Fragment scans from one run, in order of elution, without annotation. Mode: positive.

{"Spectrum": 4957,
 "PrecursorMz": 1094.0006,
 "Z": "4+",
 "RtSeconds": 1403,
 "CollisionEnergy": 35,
 "mz": [1049.3019, 1056.1515, 1057.8517, 1060.7866, 1064.9291, 1375.7753, 1381.5210, 1382.2335, 1413.9850, 1419.6451],
 "int": [8, 13, 8, 27, 25, 16, 17, 22, 15, 100]}

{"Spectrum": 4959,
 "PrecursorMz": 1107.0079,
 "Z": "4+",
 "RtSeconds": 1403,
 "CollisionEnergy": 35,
 "mz": [1069.9222, 1071.7555, 1074.3691, 1078.5660, 1394.6542, 1400.1803, 1419.4093, 1431.9716, 1432.6378, 1437.9594],
 "int": [16, 9, 29, 33, 13, 30, 8, 16, 9, 100]}

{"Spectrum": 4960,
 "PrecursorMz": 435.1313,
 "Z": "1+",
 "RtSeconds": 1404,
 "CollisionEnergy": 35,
 "mz": [273.1112],
 "int": [100]}

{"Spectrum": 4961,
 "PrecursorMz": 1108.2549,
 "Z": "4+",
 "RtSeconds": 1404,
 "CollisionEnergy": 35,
 "mz": [1065.8984, 1067.9099, 1070.2759, 1071.9919, 1074.5684, 1079.1533, 1400.4884, 1401.1121, 1432.5914, 1438.4670],
 "int": [15, 14, 12, 13, 21, 33, 24, 21, 20, 100]}

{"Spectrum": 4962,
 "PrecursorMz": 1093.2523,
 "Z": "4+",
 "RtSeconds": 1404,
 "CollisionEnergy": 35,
 "mz": [1055.7244, 1057.5938, 1059.9817, 1064.4718, 1375.5032, 1380.7328, 1381.4225, 1413.0983, 1418.3234, 1419.0746],
 "int": [29, 19, 60, 31, 21, 28, 31, 37, 19, 100]}

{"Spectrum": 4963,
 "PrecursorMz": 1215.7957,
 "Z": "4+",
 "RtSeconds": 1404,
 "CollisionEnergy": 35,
 "mz": [545.9850, 607.2340, 685.1686, 823.3569, 832.1400, 951.3369, 1040.4139, 1057.7081, 1170.5957, 1504.7258],
 "int": [47, 39, 54, 48, 69, 66, 37, 58, 39, 100]}

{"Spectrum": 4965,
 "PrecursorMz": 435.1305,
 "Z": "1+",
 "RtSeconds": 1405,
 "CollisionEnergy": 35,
 "mz": [273.0590],
 "int": [100]}

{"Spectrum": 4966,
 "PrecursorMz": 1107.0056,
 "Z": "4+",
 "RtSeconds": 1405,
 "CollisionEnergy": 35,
 "mz": [1063.1145, 1067.6854, 1070.1008, 1074.4895, 1078.9097, 1394.4673, 1400.4542, 1432.2347, 1438.0381, 1438.6700],
 "int": [9, 19, 25, 45, 32, 12, 46, 16, 100, 18]}

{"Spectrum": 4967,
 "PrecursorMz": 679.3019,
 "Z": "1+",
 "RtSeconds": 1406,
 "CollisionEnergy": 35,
 "mz": [401.2512, 464.2058, 490.1578, 508.0604, 522.2206, 603.1982, 611.3332, 629.1711, 643.1271, 647.1888],
 "int": [4, 16, 13, 8, 27, 5, 4, 13, 6, 100]}

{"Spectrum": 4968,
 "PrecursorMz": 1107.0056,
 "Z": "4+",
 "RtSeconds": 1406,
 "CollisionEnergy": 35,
 "mz": [1066.9119, 1070.1321, 1074.0037, 1078.3745, 1393.7839, 1399.6180, 1400.2488, 1431.4381, 1437.2412, 1438.0507],
 "int": [18, 12, 35, 40, 12, 53, 14, 26, 100, 19]}

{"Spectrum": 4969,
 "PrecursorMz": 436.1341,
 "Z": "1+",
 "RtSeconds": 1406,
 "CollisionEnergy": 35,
 "mz": [273.1595, 274.1360],
 "int": [45, 100]}

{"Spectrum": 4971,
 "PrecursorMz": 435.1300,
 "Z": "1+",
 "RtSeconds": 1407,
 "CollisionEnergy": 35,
 "mz": [273.0493],
 "int": [100]}

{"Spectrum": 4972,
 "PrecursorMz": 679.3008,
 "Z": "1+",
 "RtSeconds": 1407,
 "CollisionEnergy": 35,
 "mz": [401.2596, 464.2687, 490.1528, 508.0839, 522.1081, 603.2740, 611.1328, 629.2646, 643.2260, 647.1712],
 "int": [6, 16, 14, 9, 29, 6, 5, 14, 7, 100]}

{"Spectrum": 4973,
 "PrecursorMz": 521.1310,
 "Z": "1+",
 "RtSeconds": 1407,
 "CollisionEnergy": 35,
 "mz": [153.1121, 195.1288, 273.0746, 297.1533, 315.1171, 339.0717, 381.0492, 383.0132, 485.0175, 503.0243],
 "int": [5, 3, 100, 7, 9, 4, 7, 3, 8, 13]}

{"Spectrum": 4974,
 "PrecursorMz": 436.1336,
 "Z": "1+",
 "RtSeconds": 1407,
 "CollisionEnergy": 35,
 "mz": [273.1675, 274.1143],
 "int": [46, 100]}

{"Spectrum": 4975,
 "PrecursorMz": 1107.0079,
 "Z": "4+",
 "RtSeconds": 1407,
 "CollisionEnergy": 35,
 "mz": [1050.1567, 1067.4141, 1069.9919, 1071.6083, 1074.1885, 1078.7834, 1394.3578, 1400.1136, 1431.6935, 1437.8181],
 "int": [13, 21, 30, 15, 29, 32, 23, 62, 20, 100]}

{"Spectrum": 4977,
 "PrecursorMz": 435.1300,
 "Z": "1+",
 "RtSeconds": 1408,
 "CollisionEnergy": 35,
 "mz": [273.1075],
 "int": [100]}

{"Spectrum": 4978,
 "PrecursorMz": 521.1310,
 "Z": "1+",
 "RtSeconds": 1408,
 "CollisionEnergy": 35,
 "mz": [153.0787, 195.0842, 273.1221, 297.1558, 315.1127, 339.2068, 381.1055, 383.0790, 484.9916, 503.0681],
 "int": [4, 2, 100, 6, 8, 5, 7, 3, 8, 15]}

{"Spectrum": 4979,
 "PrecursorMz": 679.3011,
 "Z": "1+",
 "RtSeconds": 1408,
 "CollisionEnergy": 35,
 "mz": [401.2434, 464.1802, 490.0856, 508.0212, 522.1579, 603.2588, 611.2092, 629.1406, 643.2385, 647.2265],
 "int": [5, 18, 16, 9, 33, 5, 6, 15, 7, 100]}

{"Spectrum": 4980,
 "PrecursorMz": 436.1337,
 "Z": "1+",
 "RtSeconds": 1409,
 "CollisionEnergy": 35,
 "mz": [273.1700, 274.1272],
 "int": [45, 100]}

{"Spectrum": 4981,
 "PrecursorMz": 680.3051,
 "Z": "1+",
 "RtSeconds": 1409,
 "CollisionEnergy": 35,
 "mz": [464.1252, 465.2989, 491.2601, 509.0580, 522.3065, 523.2101, 612.1902, 630.3308, 644.0780, 648.1102],
 "int": [4, 12, 11, 8, 9, 21, 6, 11, 7, 100]}

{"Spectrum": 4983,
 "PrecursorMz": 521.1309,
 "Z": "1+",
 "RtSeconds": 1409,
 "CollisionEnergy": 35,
 "mz": [153.0611, 195.1309, 273.1041, 297.1874, 315.0882, 339.1593, 381.1542, 383.0137, 484.9265, 503.0760],
 "int": [5, 3, 100, 5, 9, 4, 7, 2, 8, 13]}

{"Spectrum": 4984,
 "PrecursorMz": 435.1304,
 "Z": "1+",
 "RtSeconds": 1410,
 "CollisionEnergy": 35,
 "mz": [273.0585],
 "int": [100]}

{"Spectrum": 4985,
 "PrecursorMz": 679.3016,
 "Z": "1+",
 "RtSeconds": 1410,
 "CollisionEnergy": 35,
 "mz": [401.0967, 464.1738, 490.0981, 508.1197, 522.1475, 603.1557, 611.2811, 629.1607, 643.2319, 647.1929],
 "int": [6, 16, 12, 8, 31, 4, 6, 14, 8, 100]}

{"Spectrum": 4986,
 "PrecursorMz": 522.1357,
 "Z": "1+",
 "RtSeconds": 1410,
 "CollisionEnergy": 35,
 "mz": [152.9880, 273.1512, 274.1366, 298.1726, 315.1661, 316.2114, 340.2127, 382.1090, 486.1417, 504.0923],
 "int": [5, 71, 100, 6, 4, 10, 5, 9, 10, 24]}

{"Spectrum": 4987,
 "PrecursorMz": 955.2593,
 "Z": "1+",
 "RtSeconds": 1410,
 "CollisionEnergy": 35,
 "mz": [688.3591, 689.4366, 756.3943, 774.3380, 792.4050, 793.4012, 825.1652, 922.3152, 927.7375, 936.3211],
 "int": [100, 38, 38, 31, 56, 54, 31, 100, 33, 59]}

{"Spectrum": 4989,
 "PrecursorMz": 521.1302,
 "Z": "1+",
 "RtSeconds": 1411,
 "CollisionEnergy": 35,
 "mz": [153.0385, 195.1420, 273.0538, 297.0985, 315.0842, 339.1030, 381.1663, 383.1251, 484.9511, 503.0516],
 "int": [5, 3, 100, 5, 9, 5, 7, 3, 7, 13]}

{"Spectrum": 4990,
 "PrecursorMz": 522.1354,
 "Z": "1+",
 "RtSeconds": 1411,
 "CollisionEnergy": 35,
 "mz": [153.0084, 273.0988, 274.1127, 298.1550, 315.0970, 316.1439, 340.2190, 382.1133, 486.1703, 504.0795],
 "int": [5, 70, 100, 6, 5, 12, 7, 10, 12, 20]}

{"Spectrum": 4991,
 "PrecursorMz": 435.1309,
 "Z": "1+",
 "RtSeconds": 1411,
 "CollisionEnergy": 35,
 "mz": [273.1147],
 "int": [100]}

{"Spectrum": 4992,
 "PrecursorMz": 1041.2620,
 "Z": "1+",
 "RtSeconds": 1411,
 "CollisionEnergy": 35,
 "mz": [442.8414, 717.1852, 750.4021, 788.5774, 803.9548, 846.9991, 847.8430, 879.5280, 979.1946, 1011.5359],
 "int": [20, 18, 33, 26, 100, 18, 27, 53, 29, 49]}

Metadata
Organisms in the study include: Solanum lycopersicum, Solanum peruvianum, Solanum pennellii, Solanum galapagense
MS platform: LTQ-FT (Thermo Fisher Scientific)
Sample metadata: organism: Solanum pimpinellifolium; tissue: fruit; cultivar: LA1589
Study: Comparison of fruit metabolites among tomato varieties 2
